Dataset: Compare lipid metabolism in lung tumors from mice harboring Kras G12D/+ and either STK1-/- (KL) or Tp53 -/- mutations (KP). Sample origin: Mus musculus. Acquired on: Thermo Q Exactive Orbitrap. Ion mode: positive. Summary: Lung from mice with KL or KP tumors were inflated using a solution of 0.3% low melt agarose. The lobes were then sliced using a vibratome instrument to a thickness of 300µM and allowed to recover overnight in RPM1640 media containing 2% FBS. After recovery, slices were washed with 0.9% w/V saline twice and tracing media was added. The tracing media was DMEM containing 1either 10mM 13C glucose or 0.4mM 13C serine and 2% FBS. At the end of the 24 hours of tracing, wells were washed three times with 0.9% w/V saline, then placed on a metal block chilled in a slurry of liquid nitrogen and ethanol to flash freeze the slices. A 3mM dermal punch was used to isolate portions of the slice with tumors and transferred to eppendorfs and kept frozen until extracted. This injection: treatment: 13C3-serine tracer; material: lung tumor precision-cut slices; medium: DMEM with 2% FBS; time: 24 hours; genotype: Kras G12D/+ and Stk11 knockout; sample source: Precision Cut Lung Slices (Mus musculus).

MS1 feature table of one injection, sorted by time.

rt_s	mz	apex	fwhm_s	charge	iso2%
388	655.315	2.5e6	5	1	9
388	572.293	7.6e5	6	-	-
388	527.356	2.3e6	7	-	-
388	450.297	1.3e6	5	1	-
389	537.282	8.4e5	5	1	-
389	512.334	7.4e5	5	1	-
389	542.426	4.9e6	5	1	5
389	595.285	2.2e6	7	1	-
389	299.305	9.3e5	10	1	-
390	276.289	2.0e6	5	1	-
390	356.246	1.0e6	5	1	-
391	498.282	4.3e6	6	1	19
391	501.292	2.2e6	6	1	5
391	398.326	9.5e6	8	1	-
392	257.211	7.4e5	5	-	-
392	426.261	6.3e6	5	1	5
393	498.399	5.3e6	5	1	4
393	524.298	2.4e6	6	1	-
393	532.280	1.5e6	6	-	-
393	517.309	4.4e6	6	1	-
393	553.372	1.3e6	5	-	-
394	559.302	7.7e5	5	1	-
394	634.452	7.6e5	6	1	-
395	584.473	1.2e6	5	1	-
395	564.306	1.1e6	5	1	-
396	452.277	4.9e6	6	1	5
396	303.289	3.2e6	5	1	-
396	383.246	2.2e6	5	1	-
396	320.316	2.1e6	5	1	-
396	400.272	1.0e6	5	1	-
396	620.404	7.4e5	5	1	-
396	507.269	7.1e6	5	1	4
396	540.447	1.9e6	5	1	6
396	523.243	7.4e5	4	1	-
397	454.374	5.7e6	5	1	4
397	496.420	2.8e6	4	1	5
397	576.377	1.2e6	5	1	-
397	298.274	9.6e5	8	-	-
398	532.351	3.1e6	4	1	4
398	452.394	2.9e6	5	1	-
398	303.232	1.2e6	6	1	-
398	449.255	1.1e6	4	1	-
398	339.289	7.1e6	6	1	2
398	488.325	4.8e6	5	1	4
398	364.342	4.1e6	5	1	3
398	347.315	3.4e6	5	1	-
398	444.299	3.4e6	5	1	4
398	408.368	3.1e6	5	1	3
398	511.303	2.1e6	4	1	-
398	391.341	1.6e6	5	1	13
398	493.293	8.6e5	4	-	-
398	493.281	8.3e5	4	-	-
399	351.298	7.7e5	6	-	-
399	590.426	7.4e5	8	1	-
400	581.308	6.0e6	5	1	6
400	599.319	3.1e6	5	1	7
400	500.276	2.9e6	5	1	8
400	386.326	1.1e6	6	1	-
400	621.301	9.9e5	5	1	-
400	487.356	3.0e6	5	1	-
400	655.316	1.6e6	5	1	10
401	497.331	2.3e6	8	1	-
401	411.351	1.0e6	2	1	-
401	332.321	8.1e5	5	-	-
401	527.308	1.5e6	6	-	-
402	393.321	1.0e6	5	1	-
402	524.298	6.5e6	7	1	8
402	410.347	5.1e6	5	1	3
402	329.159	1.2e6	5	1	-
402	598.309	7.8e5	8	-	-
402	513.297	7.4e5	6	2	-
403	403.232	3.2e6	5	1	-
403	517.329	1.0e6	6	1	-
403	546.400	9.4e5	7	1	-
403	476.314	9.1e5	6	-	-
403	553.372	2.4e6	10	1	-
404	532.280	4.0e6	9	-	-
404	666.434	2.6e6	6	1	8
405	393.240	1.0e6	14	1	-
406	445.309	1.2e6	5	1	-
406	644.494	9.9e5	6	1	9
406	474.259	1.7e6	6	1	9
407	349.295	3.7e6	5	1	-
407	366.321	3.6e6	5	1	7
407	533.284	3.1e6	6	1	4
407	493.294	8.4e6	5	-	-
407	339.289	4.6e6	6	-	-
407	475.282	3.3e6	5	1	4
407	502.373	8.2e5	6	1	-
409	559.324	6.4e6	5	1	5
409	424.342	6.2e6	6	1	4
409	332.321	1.7e6	7	1	-
409	558.295	1.1e6	5	-	-
410	600.468	1.4e6	5	1	7
411	567.325	2.7e6	7	-	-
411	592.350	2.2e6	5	1	5
411	579.387	8.6e5	6	-	-
411	454.329	9.3e6	6	1	3
411	574.339	4.0e6	5	1	5
411	452.313	1.3e6	7	1	-
412	448.342	4.0e6	6	1	5
412	313.321	3.0e6	13	1	-
412	398.326	1.2e6	7	1	-
412	476.311	9.8e5	6	-	-
413	509.337	2.3e6	6	1	5
413	322.295	1.3e6	6	1	-
413	486.349	8.6e5	5	-	-
413	504.306	5.9e6	5	1	3
413	305.268	3.8e6	5	1	-
413	387.130	7.9e5	6	1	-
414	517.330	6.2e6	6	1	4
414	528.366	8.1e5	5	1	-
415	556.442	2.1e6	5	1	7
415	500.275	1.4e6	5	1	-
415	284.295	1.1e6	7	1	-
415	337.273	9.4e5	6	1	-
416	508.339	2.5e6	6	-	-
416	382.262	1.0e6	5	1	-
416	548.274	1.6e6	4	1	8
416	361.273	1.4e6	5	1	15
416	277.216	7.7e5	5	-	-
417	524.274	3.1e6	4	1	-
417	412.282	1.9e6	5	1	7
417	348.274	1.4e6	5	1	-
417	445.308	6.5e6	5	1	3
417	410.266	5.0e6	5	1	2
417	311.294	3.3e6	5	1	-
418	332.320	1.6e6	5	1	-
418	579.387	1.3e6	7	1	-
418	627.388	8.1e5	7	1	-
419	504.334	4.3e6	5	1	5
419	486.324	4.0e6	5	1	-
419	512.416	2.5e6	5	1	6
419	261.242	1.4e6	5	1	-
419	571.348	1.3e6	6	-	-
419	606.295	1.1e6	7	1	-
419	468.313	9.5e5	3	1	-
420	558.295	1.8e6	7	-	-
420	327.381	2.1e6	8	-	-
421	443.326	8.1e5	5	1	-
422	326.378	9.0e6	9	-	-
422	582.295	1.6e6	6	1	10
422	603.387	1.0e6	7	1	-
424	468.389	2.9e6	5	1	4
424	341.305	3.0e6	6	1	2
424	548.274	1.8e6	5	1	9
424	480.345	1.3e6	7	1	-
424	500.274	1.1e6	7	1	-
424	601.334	9.5e5	5	1	-
424	525.278	7.7e5	8	-	-
425	570.355	2.8e6	5	1	13
425	422.324	1.3e6	8	1	-
426	524.274	2.8e6	9	-	-
426	484.283	7.9e5	5	1	-
426	529.323	7.4e5	6	-	-
427	508.339	4.9e6	9	1	6
427	478.329	2.2e6	6	1	9
427	530.287	8.9e5	5	1	-
429	424.363	2.9e6	5	1	-
431	546.355	3.9e6	6	1	7
431	555.388	1.9e6	7	1	-
432	528.308	1.3e6	6	1	29
432	307.333	3.5e6	7	1	-
433	590.321	8.4e5	6	-	-
433	313.273	5.0e6	6	1	-
433	476.274	3.0e6	5	1	-
433	436.282	1.2e6	6	1	-
434	300.289	8.0e6	6	1	19
434	289.323	3.1e6	7	1	-
434	369.351	9.4e5	12	1	-
434	381.335	9.4e5	6	1	-
434	351.229	7.8e6	4	1	3
434	282.279	7.3e6	6	1	16
434	580.360	3.9e6	5	1	6
434	329.247	2.3e6	4	1	7
434	343.295	1.5e6	8	-	-
434	421.340	1.3e6	4	1	26
434	648.384	1.1e6	4	1	-
434	622.407	8.9e5	8	1	8
434	373.211	8.2e5	4	1	-
434	296.294	8.1e5	4	1	-
435	399.358	9.4e6	4	1	3
435	594.376	7.9e6	5	1	6
435	601.334	9.4e6	5	1	5
435	341.305	3.7e6	6	1	3
435	592.337	2.9e6	3	1	7
435	623.316	2.6e6	4	1	6
435	380.337	2.4e6	4	1	13
435	363.310	2.2e6	5	1	-
435	258.279	1.2e6	5	1	-
435	325.234	7.7e5	3	-	-
436	285.242	3.1e6	5	1	-
438	529.323	3.7e6	6	1	-
438	515.313	1.6e6	7	2	-
439	478.329	4.2e6	6	1	12
439	501.750	1.0e6	6	-	-
439	491.016	9.8e5	4	-	-
440	404.315	2.6e6	6	1	-
440	524.333	1.0e6	6	-	-
441	507.325	7.9e5	5	-	-
